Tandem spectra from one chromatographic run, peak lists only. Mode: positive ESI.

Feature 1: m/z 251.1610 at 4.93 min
149.1310 318, 251.1635 999.

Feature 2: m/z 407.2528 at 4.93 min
93.0468 164, 107.0499 107, 161.0838 101, 171.1403 213, 175.0855 126, 205.1914 118, 223.0896 148, 224.1290 130, 233.0958 101, 236.2081 103, 247.2087 97, 251.1741 105, 265.1349 111, 311.2104 103, 324.2245 138, 342.1680 122, 349.2037 105, 372.2598 115, 378.1324 107, 389.2400 203, 405.2525 245, 407.2500 999.

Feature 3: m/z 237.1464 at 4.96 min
95.0826 155, 109.0592 144, 123.1116 99, 175.9558 102, 178.0915 139, 219.1798 168, 237.1431 999.

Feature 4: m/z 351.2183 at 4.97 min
97.1041 25, 97.1172 19, 107.0837 95, 169.0573 60, 179.1726 17, 192.1169 92, 194.1156 65, 209.1616 138, 236.1295 103, 271.0883 71, 290.0784 68, 291.1618 114, 295.2208 44, 311.1752 63, 327.2187 90, 333.2398 98, 349.0027 131, 349.2021 176, 349.2984 71, 351.2199 999.

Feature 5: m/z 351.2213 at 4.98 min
80.0522 375, 88.8648 250, 127.1130 437, 181.0826 465, 186.0461 298, 188.0728 319, 274.9730 458, 289.2058 284, 303.1819 326, 308.1273 361, 314.2507 368, 327.1538 659, 327.1801 340, 338.0528 104, 348.9887 999, 349.1883 576, 349.2798 555, 349.3393 402.

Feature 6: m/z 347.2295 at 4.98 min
139.1099 95, 143.0670 74, 151.1111 86, 153.1311 111, 161.1286 142, 175.2279 19, 192.9829 82, 196.0624 138, 210.9674 24, 226.2113 27, 229.9415 77, 247.0789 67, 293.2054 136, 310.2352 67, 328.3302 107, 329.1266 76, 329.2156 59, 336.6706 83, 342.9567 27, 345.2816 135, 347.2256 999.

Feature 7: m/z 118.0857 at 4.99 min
80.9377 102, 118.0861 999.

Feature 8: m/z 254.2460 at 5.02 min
125.1332 85, 130.0937 77, 141.1640 43, 149.1284 52, 163.1423 58, 170.9534 95, 179.0614 104, 181.1708 77, 185.1622 57, 189.0495 65, 197.0865 68, 219.2078 127, 235.1604 47, 236.2369 56, 237.2295 133, 254.2434 999.

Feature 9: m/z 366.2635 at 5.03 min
102.0487 76, 120.0788 96, 121.1047 100, 137.1310 79, 156.0767 149, 170.0782 76, 178.1687 74, 191.1104 134, 193.0880 150, 195.1341 105, 230.1322 80, 243.1983 121, 251.2090 73, 254.1783 95, 285.2672 71, 306.2468 99, 308.2554 73, 309.2295 73, 319.1886 115, 333.6970 89, 348.2486 435, 366.2598 999.

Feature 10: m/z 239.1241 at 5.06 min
108.0911 618, 123.0813 571, 150.1314 777, 159.0762 603, 163.0813 999, 180.1412 412, 223.1304 745.

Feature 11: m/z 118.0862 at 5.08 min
117.0563 134, 118.0857 999, 118.1198 38.

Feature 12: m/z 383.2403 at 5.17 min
95.0462 11, 97.1018 24, 107.0659 17, 127.1119 21, 140.0710 15, 157.1099 18, 159.0776 38, 183.0971 19, 183.9980 12, 197.0754 13, 254.0942 17, 266.1794 23, 280.2597 14, 285.1918 14, 291.1972 25, 321.2458 24, 338.2998 82, 351.2113 19, 363.2434 17, 367.2641 36, 381.2598 278, 383.2390 999.

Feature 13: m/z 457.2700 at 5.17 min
139.0542 251, 167.0770 175, 181.0882 179, 183.0941 155, 197.0208 168, 213.1114 165, 247.1215 134, 275.1092 148, 299.0374 117, 317.2404 130, 332.2601 285, 337.1507 172, 361.1672 155, 363.1983 179, 369.1816 209, 395.0364 179, 395.2831 151, 413.2852 227, 419.2769 288, 455.1970 127, 455.2529 258, 457.2690 999.

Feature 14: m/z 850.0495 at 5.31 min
563.9667 42, 675.9735 104, 808.0012 999, 809.0042 138, 810.0022 44, 850.0471 347.

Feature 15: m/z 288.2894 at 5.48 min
90.0630 108, 172.1136 99, 177.1257 79, 191.0348 83, 194.1992 92, 195.1430 79, 225.0829 52, 233.1896 94, 240.2731 131, 241.2722 53, 242.1880 147, 268.9288 73, 269.1651 55, 269.2059 110, 270.2089 87, 270.2794 481, 271.0013 89, 271.2747 121, 288.2922 999.

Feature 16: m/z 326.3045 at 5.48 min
81.0652 119, 117.0546 229, 127.1115 101, 128.0806 92, 145.0991 106, 147.1162 121, 194.1606 160, 210.1910 126, 217.1979 140, 226.2168 999, 235.2062 218, 239.1095 108, 257.1959 105, 265.1768 103, 277.2221 99, 285.2737 137, 290.2867 250, 308.2920 882, 309.2972 412, 324.1888 149, 324.2567 133, 326.3083 784.

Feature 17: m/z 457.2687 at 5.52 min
93.0451 48, 93.0673 46, 119.0849 41, 121.0368 48, 150.0683 50, 159.0784 46, 177.0599 43, 224.0962 39, 227.1272 53, 233.1606 43, 278.2611 46, 291.0313 45, 293.0818 34, 303.1259 48, 311.1186 46, 327.2005 43, 347.2509 36, 353.2725 36, 413.1501 49, 439.2568 360, 440.2649 104, 457.2676 999.

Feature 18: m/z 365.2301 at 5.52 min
97.0996 111, 142.0815 166, 147.1186 189, 189.1648 94, 193.1857 153, 197.0751 194, 228.0928 203, 241.0745 172, 283.2262 999, 284.2229 222, 289.2108 161, 331.2828 175, 343.2065 122, 345.2065 208, 346.2384 180, 347.2060 208, 348.2430 117, 353.2285 108, 363.1731 266, 363.2110 888, 363.2475 269, 365.2284 494.

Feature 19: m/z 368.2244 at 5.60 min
114.1373 136, 149.0979 109, 155.1065 96, 159.1142 90, 163.1461 90, 185.0216 96, 198.1373 90, 199.0416 183, 215.1843 107, 243.1727 135, 263.2101 111, 273.2327 98, 285.1493 93, 323.2727 115, 327.1993 999, 328.2025 233, 345.2134 803, 346.2080 242, 348.2584 133, 349.2445 128, 366.1943 125, 366.2625 313.

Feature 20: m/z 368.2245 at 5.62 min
114.0556 180, 135.0793 194, 156.1493 248, 159.1264 217, 179.0533 160, 203.1815 207, 208.1412 166, 209.1571 170, 234.1484 184, 248.0124 296, 277.2152 136, 288.1848 214, 298.1690 146, 326.1318 224, 326.9950 180, 327.2052 744, 328.2004 173, 345.2046 999, 346.2062 452, 347.2075 163, 351.2495 296, 366.1309 153.

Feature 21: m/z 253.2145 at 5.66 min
95.0813 225, 121.0999 285, 122.1018 273, 125.1285 297, 137.1309 229, 154.1285 229, 165.1288 281, 167.0960 233, 179.1428 245, 182.1060 156, 182.1284 289, 191.1816 261, 192.1835 261, 207.1732 201, 211.1739 225, 217.1900 165, 219.2073 385, 235.2010 445, 235.2351 245, 237.2177 225, 251.1968 229, 253.2126 999.

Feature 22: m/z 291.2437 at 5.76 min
89.0585 699, 98.0970 969, 143.1136 340, 149.1364 489, 155.0563 349, 205.2008 500, 209.1547 660, 232.2192 459, 255.2242 999, 256.2258 479, 273.1821 569, 275.2152 500, 289.1828 819.

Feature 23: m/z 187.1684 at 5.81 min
83.0498 66, 101.0577 89, 109.0989 68, 117.0925 62, 135.0996 129, 162.0786 118, 162.1658 22, 167.1467 113, 168.1461 49, 187.1713 999.

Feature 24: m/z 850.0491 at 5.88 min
227.9261 46, 246.9174 51, 256.9661 62, 273.9104 46, 319.9281 92, 320.9273 52, 349.9900 46, 359.9353 78, 381.1387 51, 383.2794 57, 431.9471 56, 451.9509 53, 479.2368 52, 523.9673 76, 543.9633 56, 563.9540 56, 655.9639 128, 675.9756 215, 695.9812 77, 808.0004 999, 809.0062 277, 850.0572 309.

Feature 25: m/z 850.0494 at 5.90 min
319.9299 41, 421.2286 43, 443.2044 48, 523.9569 42, 583.9788 52, 655.9814 57, 675.9792 124, 676.9813 52, 695.9897 51, 767.5007 42, 768.5115 41, 808.0042 999, 809.0046 133, 810.0043 71, 850.0471 297.

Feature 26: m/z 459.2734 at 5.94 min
89.0601 52, 151.0957 137, 236.1460 54, 319.2834 999, 320.2893 257, 364.3105 50, 380.3266 49.

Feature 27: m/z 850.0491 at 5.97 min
228.9061 43, 319.9306 49, 359.9358 40, 385.2931 45, 451.9467 46, 543.9519 46, 675.9798 133, 807.9958 999, 808.9982 172.

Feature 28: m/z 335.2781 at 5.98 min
117.0536 135, 117.0915 193, 119.0868 124, 127.1130 190, 129.0536 147, 133.0821 161, 133.1010 184, 162.1340 187, 163.0704 150, 165.0882 170, 177.1690 147, 191.9522 153, 195.1370 153, 196.1302 207, 221.1197 141, 229.1917 138, 242.1358 167, 260.1993 141, 273.2470 227, 295.2295 155, 331.2206 130, 335.2751 999.

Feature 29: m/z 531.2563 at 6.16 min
133.0841 19, 177.1152 13, 179.1247 11, 221.1454 14, 239.0888 12, 257.0764 11, 257.2484 34, 283.1752 24, 301.2744 23, 306.0284 10, 411.3073 43, 427.3051 18, 451.3080 20, 451.3619 248, 452.3664 58, 529.3445 28, 531.2569 999.

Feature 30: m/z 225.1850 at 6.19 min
83.0826 387, 97.0984 196, 152.1206 325, 157.0510 179, 162.9040 158, 165.1627 221, 179.9782 358, 189.1646 862, 201.0166 104, 207.1763 999.

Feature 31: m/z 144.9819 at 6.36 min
103.9559 103, 121.9664 999, 122.9690 61, 123.9683 56, 131.9630 158, 144.9813 818.

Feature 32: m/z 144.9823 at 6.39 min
103.9559 219, 121.9654 999, 131.9601 317, 144.9804 588.

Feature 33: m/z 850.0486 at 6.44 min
166.1294 45, 183.1016 44, 227.9305 48, 229.1485 41, 236.9632 41, 299.9240 51, 319.9320 46, 452.9501 40, 543.9631 41, 563.9789 48, 583.9577 68, 655.9760 55, 675.9873 185, 677.0065 55, 694.0012 62, 808.0034 999, 809.0179 177, 810.0035 43, 850.0562 282.

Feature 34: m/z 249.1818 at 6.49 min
124.0858 171, 125.0790 110, 159.1144 150, 165.1192 123, 166.9706 85, 203.1494 110, 208.0090 74, 230.8990 83, 233.1890 106, 233.2280 190, 249.1853 999.

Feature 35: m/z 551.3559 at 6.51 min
99.1196 15, 111.1148 15, 123.0770 15, 171.1266 14, 175.1400 17, 179.1037 16, 197.1351 15, 241.1618 18, 247.2050 14, 253.1388 20, 293.2138 19, 297.1414 16, 299.1263 35, 321.2400 35, 339.2173 15, 347.2545 21, 371.2181 20, 465.2464 45, 548.2763 17, 548.3403 20, 549.3759 26, 551.3549 999.

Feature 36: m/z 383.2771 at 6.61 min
80.9483 94, 87.0501 90, 195.0638 97, 237.1224 118, 270.2844 141, 271.1625 115, 305.2394 113, 310.1274 99, 317.2516 163, 321.2316 148, 322.2393 375, 325.2322 92, 326.1597 146, 340.2018 113, 343.1256 104, 347.2020 80, 363.2767 92, 364.2992 85, 365.3028 125, 367.2845 92, 381.2571 408, 383.2773 999.

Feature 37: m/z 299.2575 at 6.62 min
95.0845 206, 97.0981 93, 109.1003 80, 110.0578 80, 111.1167 166, 125.1318 122, 157.0989 87, 165.1275 87, 168.2147 85, 169.1143 96, 181.1588 142, 217.1952 121, 236.2068 100, 239.2347 102, 245.2280 89, 253.2110 95, 253.2641 118, 257.2418 106, 272.0632 87, 279.2343 88, 283.2255 127, 299.2537 999.

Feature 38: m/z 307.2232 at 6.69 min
95.0870 49, 119.0871 59, 121.0991 101, 135.1183 103, 143.0819 76, 145.0998 70, 151.1146 58, 151.1496 79, 170.1122 101, 177.1348 105, 177.1609 68, 181.1191 52, 195.1352 166, 201.0855 48, 233.0888 55, 262.1574 79, 264.1883 49, 265.2089 54, 291.2711 63, 305.2136 341, 305.2477 82, 307.2202 999.

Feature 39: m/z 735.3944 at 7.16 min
89.0620 70, 133.0867 98, 174.0974 40, 184.0835 44, 281.2432 66, 321.1971 45, 340.2916 44, 347.2549 61, 366.2755 54, 391.3047 42, 394.2864 52, 395.2818 171, 402.2897 51, 411.3036 43, 434.3044 44, 509.3174 50, 615.4518 129, 655.5048 209, 656.5042 48, 733.4424 102, 733.4807 130, 735.3920 999.

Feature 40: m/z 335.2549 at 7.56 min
89.0572 35, 110.1062 73, 121.0963 67, 149.0790 42, 191.1465 50, 233.1877 33, 233.2353 51, 258.1912 47, 277.1476 49, 277.2129 47, 292.2330 32, 293.1246 50, 295.1577 44, 299.2640 51, 316.2614 39, 319.2633 48, 332.2980 43, 333.1253 55, 333.1679 45, 333.2337 79, 333.2793 38, 335.2539 999.

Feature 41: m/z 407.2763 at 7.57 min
107.0892 20, 153.0193 13, 195.1242 15, 196.0650 13, 201.0122 13, 207.0457 12, 278.2052 10, 283.2196 9, 293.2070 12, 308.2971 15, 342.1875 17, 343.1932 13, 345.2955 17, 346.3101 12, 347.3101 10, 367.2067 18, 368.2777 13, 381.1252 16, 405.2410 12, 405.2985 220, 405.3539 30, 407.2756 999.

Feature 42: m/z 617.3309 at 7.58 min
89.0653 33, 133.0968 30, 177.1073 67, 247.0250 35, 255.2681 28, 276.1647 29, 282.0974 29, 296.1458 25, 317.1661 43, 321.2373 65, 327.2160 28, 363.2113 28, 497.3777 67, 498.3857 25, 537.3829 35, 537.4366 150, 538.4303 26, 559.4297 24, 615.2881 28, 615.3996 43, 615.4395 46, 617.3308 999.

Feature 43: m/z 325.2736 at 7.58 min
95.0854 155, 97.0650 88, 107.0866 238, 121.1019 81, 123.1202 150, 125.0955 179, 141.1270 129, 147.1196 90, 165.1276 103, 167.1439 90, 169.1227 235, 183.1372 204, 209.1495 107, 245.2265 765, 251.2351 253, 261.2214 211, 263.2367 827, 279.2307 999, 280.2356 201, 281.2461 130, 291.2737 80, 309.2794 619.

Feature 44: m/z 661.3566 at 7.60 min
89.0596 35, 177.1091 61, 210.1222 14, 239.0877 30, 255.1402 18, 276.1439 14, 287.1421 14, 313.3125 22, 333.1846 15, 335.2560 99, 336.2613 22, 337.1038 59, 347.2592 39, 349.2710 40, 441.3135 16, 541.4075 67, 542.4045 27, 581.3925 21, 581.4621 47, 659.4136 30, 659.4595 23, 661.3561 999.

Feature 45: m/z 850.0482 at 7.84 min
246.9229 41, 499.2679 219, 500.2783 55, 675.9860 91, 807.9979 999, 809.0075 200, 847.5670 94, 850.0510 414.

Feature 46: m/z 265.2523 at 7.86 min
97.0957 73, 143.1458 95, 181.1557 99, 213.1321 147, 231.1329 101, 247.1687 107, 247.2420 250, 248.1965 57, 249.8829 67, 265.2548 999.

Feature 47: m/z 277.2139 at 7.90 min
166.0786 300, 179.0632 999, 201.1243 839, 261.1717 240.

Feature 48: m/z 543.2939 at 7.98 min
189.1137 33, 235.0974 28, 235.1989 26, 239.1527 28, 242.2769 24, 251.1994 29, 255.1904 26, 269.1754 36, 298.2008 37, 305.2225 27, 352.1125 31, 368.2820 26, 388.3126 39, 407.3560 30, 415.2942 27, 439.3198 33, 463.3939 93, 465.3976 38, 469.3362 60, 540.4222 141, 541.3640 45, 543.2932 999.

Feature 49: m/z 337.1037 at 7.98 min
96.0863 171, 111.1131 143, 133.1053 176, 137.0955 165, 139.0723 198, 167.1382 176, 173.0533 162, 181.1616 168, 209.0636 80, 233.2255 55, 279.1172 124, 291.2668 149, 292.2719 138, 297.2733 248, 302.2806 116, 317.1789 149, 319.3365 121, 335.1761 132, 335.2584 363, 337.0989 999.

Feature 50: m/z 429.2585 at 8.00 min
144.1080 10, 146.9757 12, 176.1460 46, 294.2326 38, 329.3256 36, 343.0199 44, 367.3508 51, 370.3817 79, 371.3284 25, 394.3561 51, 411.3605 44, 427.2219 35, 427.3387 108, 429.2609 999.

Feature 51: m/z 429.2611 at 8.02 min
97.1011 165, 157.0935 70, 162.9710 182, 183.0975 40, 187.1470 157, 189.0947 157, 191.1862 119, 267.2225 133, 308.2679 104, 310.3095 83, 320.2990 133, 324.3229 44, 325.3248 38, 369.3090 142, 393.3406 53, 394.3517 61, 409.3839 161, 411.3331 55, 413.3419 150, 427.3044 188, 427.3503 61, 429.2615 999.

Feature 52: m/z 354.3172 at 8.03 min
116.0574 154, 123.0790 233, 123.1239 348, 133.0960 174, 151.1093 304, 167.0506 257, 191.1428 280, 196.0639 174, 206.1694 209, 243.0361 265, 271.2479 209, 286.9944 182, 289.2527 174, 307.2600 490, 313.1408 197, 325.2866 237, 326.0054 166, 331.3056 999, 333.2880 221, 333.3118 324, 352.2208 225, 354.3134 762.

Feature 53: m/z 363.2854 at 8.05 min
145.1015 142, 149.0244 173, 167.0397 126, 259.2435 149, 297.0764 293, 303.2295 126, 315.0441 98, 327.1780 100, 327.2953 57, 363.2863 999.

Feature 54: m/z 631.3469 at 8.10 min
117.0867 30, 139.0768 37, 143.1078 39, 149.1339 51, 184.0916 34, 229.1145 41, 239.0854 40, 308.2169 29, 346.2077 44, 389.2296 34, 470.0443 32, 473.3348 29, 511.3967 58, 551.4022 74, 551.4636 31, 612.4935 37, 613.3542 32, 628.4599 37, 629.3529 62, 629.4234 197, 629.5128 36, 631.3424 999.

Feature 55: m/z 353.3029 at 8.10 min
95.0875 215, 147.0854 122, 197.2232 89, 233.0026 129, 237.1530 97, 275.2425 78, 277.0261 103, 290.2506 86, 293.1310 112, 293.2035 63, 307.2654 255, 308.2636 167, 309.2108 97, 331.3013 266, 332.3047 70, 335.2085 21, 349.3056 110, 351.1880 93, 351.2106 116, 353.2988 999.

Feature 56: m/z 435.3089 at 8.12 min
135.0789 39, 149.0184 77, 163.0708 45, 193.1613 57, 278.0940 34, 283.2570 11, 311.2454 59, 320.1222 51, 332.1782 46, 374.2773 70, 375.3397 57, 403.2725 48, 416.3543 66, 418.3758 51, 419.3543 46, 433.1719 47, 433.2969 34, 433.3866 51, 435.3061 999.

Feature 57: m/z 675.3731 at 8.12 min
175.1366 27, 177.1641 19, 223.1247 16, 227.2482 20, 239.0872 24, 265.0975 19, 309.1289 22, 337.1232 24, 392.2398 19, 433.2253 15, 449.1639 21, 535.3522 19, 555.4202 72, 556.4289 38, 561.3795 25, 595.4359 19, 595.4817 78, 631.3086 16, 673.2712 21, 673.4559 112, 673.5060 28, 675.3708 999.

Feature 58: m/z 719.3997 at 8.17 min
89.0584 24, 133.0853 60, 176.1368 24, 177.1107 47, 221.1309 19, 287.1499 22, 289.1593 15, 327.1982 13, 341.3289 12, 353.2112 16, 385.3732 12, 557.4285 13, 599.4401 58, 600.4603 40, 618.4637 14, 639.5029 37, 640.4998 12, 716.4526 41, 716.5353 12, 716.9439 52, 717.5047 38, 719.3971 999.

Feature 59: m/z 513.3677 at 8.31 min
81.0309 265, 89.0581 105, 115.1116 553, 117.0923 390, 173.1529 999, 174.1597 114, 175.1331 287, 214.1542 148, 229.2122 213, 231.1970 307, 233.1766 128, 243.1780 143, 247.2250 108, 249.2049 103, 257.2496 446, 258.2540 204, 307.2519 109, 349.2539 118, 371.2341 136, 429.2807 224, 487.3222 188, 503.3511 148.

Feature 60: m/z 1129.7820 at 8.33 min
249.1918 48, 255.1236 38, 428.2480 34, 455.3142 29, 548.2830 31, 559.5283 34, 575.4222 34, 588.4545 33, 602.4796 27, 604.4287 30, 719.3587 36, 740.3618 30, 912.6290 41, 953.6904 29, 1023.7502 30, 1043.7134 35, 1114.6222 31, 1125.8380 50, 1126.6967 42, 1126.8186 55, 1127.7906 80, 1129.7859 999.

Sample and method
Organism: Homo sapiens
Instrument: maXis
Study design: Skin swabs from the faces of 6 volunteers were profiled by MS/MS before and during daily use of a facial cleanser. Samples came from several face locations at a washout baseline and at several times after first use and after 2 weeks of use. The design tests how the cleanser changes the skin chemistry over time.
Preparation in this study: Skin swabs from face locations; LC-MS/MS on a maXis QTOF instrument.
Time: day 14, 88 hours after use
Material: facial skin swab
Treatment: Colgate facial cleanser
Title: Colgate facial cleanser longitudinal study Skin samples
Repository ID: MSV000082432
